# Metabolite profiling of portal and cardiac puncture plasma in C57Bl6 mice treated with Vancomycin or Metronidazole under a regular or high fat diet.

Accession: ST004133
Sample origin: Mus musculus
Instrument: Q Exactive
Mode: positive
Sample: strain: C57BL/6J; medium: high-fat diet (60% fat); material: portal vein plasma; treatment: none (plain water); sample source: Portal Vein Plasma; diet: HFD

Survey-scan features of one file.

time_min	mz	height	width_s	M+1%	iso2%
7.24	171.148	2.2e6	2	-	-
7.25	753.580	6.3e5	4	41	-
7.25	751.565	3.5e5	4	53	-
7.26	732.603	2.2e6	4	26	5
7.26	102.127	1.6e6	1	-	-
7.26	123.091	6.8e5	2	-	-
7.26	78.171	3.2e5	1	-	-
7.27	104.106	2.1e5	7	-	-
7.27	90.976	4.9e5	9	-	-
7.28	717.584	6.6e5	5	42	13
7.29	171.148	1.7e6	2	-	-
7.30	78.283	4.2e5	2	-	-
7.30	78.284	6.0e5	4	-	-
7.30	741.523	2.2e5	4	52	15
7.30	78.172	1.5e6	3	-	-
7.30	184.072	1.1e6	5	6	-
7.30	78.171	1.0e6	1	-	-
7.30	726.052	3.4e5	4	16	-
7.31	78.284	6.3e5	3	-	-
7.31	114.091	5.1e5	6	8	-
7.31	130.108	2.2e5	7	-	-
7.31	236.163	2.1e5	3	17	-
7.31	443.295	2.0e5	3	30	-
7.32	78.173	1.4e6	2	-	-
7.32	719.564	2.7e5	4	51	-
7.32	77.949	2.3e5	4	-	-
7.32	343.283	3.2e5	5	-	-
7.32	126.054	2.0e5	35	-	-
7.32	165.113	1.7e5	21	-	-
7.34	120.101	3.0e5	5	-	-
7.34	780.452	2.3e5	4	39	-
7.34	357.233	1.9e5	4	25	-
7.34	399.243	1.0e6	3	34	-
7.35	116.106	1.7e6	1	6	-
7.35	675.537	8.2e5	3	42	11
7.36	401.721	1.9e5	3	61	-
7.36	102.127	1.9e6	6	-	-
7.36	723.535	1.3e6	5	52	-
7.36	793.537	9.1e5	4	47	-
7.36	791.521	2.1e5	4	62	-
7.36	718.543	1.8e5	2	75	-
7.37	711.535	1.8e6	2	39	11
7.37	785.406	1.7e5	3	36	-
7.38	697.519	1.2e6	3	44	10
7.38	779.521	2.9e5	3	-	-
7.38	242.924	1.9e5	3	-	-
7.39	765.505	3.1e5	3	49	-
7.39	176.065	1.9e5	4	-	-
7.39	636.876	4.3e5	6	-	-
7.39	122.080	2.1e5	3	-	-
7.39	236.070	1.5e6	6	-	-
7.39	669.366	4.6e5	2	-	-
7.39	703.359	4.4e5	6	-	-
7.39	78.092	2.1e5	5	-	-
7.40	364.928	9.9e5	6	-	-
7.40	771.345	6.3e5	6	-	-
7.40	193.130	5.1e5	10	-	-
7.40	270.976	3.5e5	5	-	-
7.40	78.094	3.4e5	6	-	-
7.40	635.372	2.7e5	2	-	-
7.40	157.083	2.0e5	6	-	-
7.40	105.042	4.9e5	2	-	-
7.40	70.540	4.0e5	6	-	-
7.40	199.989	3.0e5	6	-	-
7.41	600.878	3.6e5	6	-	-
7.41	101.003	3.2e5	5	-	-
7.41	85.648	2.4e5	6	-	-
7.41	736.851	2.4e6	6	13	-
7.41	159.966	1.7e6	7	-	-
7.41	160.967	7.0e5	6	-	-
7.41	737.352	6.3e5	5	49	-
7.41	70.539	2.4e5	6	-	-
7.42	669.866	2.0e5	3	-	-
7.42	135.002	6.5e5	7	-	-
7.42	202.179	5.8e5	4	-	-
7.42	92.980	5.4e5	7	-	-
7.43	635.874	1.2e6	6	-	-
7.43	568.889	5.6e5	6	-	-
7.43	363.927	2.5e6	6	-	-
7.43	229.957	1.7e5	5	-	-
7.43	304.057	2.4e5	3	-	-
7.44	226.941	2.2e6	7	-	-
7.44	668.865	1.4e6	6	-	-
7.44	432.915	1.2e6	6	-	-
7.44	185.114	4.3e5	7	-	-
7.44	226.928	3.0e5	6	-	-
7.44	237.074	1.9e5	3	-	-
7.45	639.691	1.7e5	2	-	-
7.45	132.002	1.5e6	7	-	-
7.46	630.442	4.7e5	6	42	-
7.46	608.461	3.5e5	4	-	-
7.46	277.096	2.1e5	2	-	-
7.46	294.930	2.0e5	2	-	-
7.46	105.042	5.8e5	4	-	-
7.46	261.129	2.9e5	5	-	-
7.47	158.958	3.4e5	1	-	-
7.48	104.106	1.7e6	3	-	-
7.48	168.037	1.7e5	2	-	-
7.48	780.544	1.7e5	2	-	-
7.49	217.103	6.2e5	11	-	-
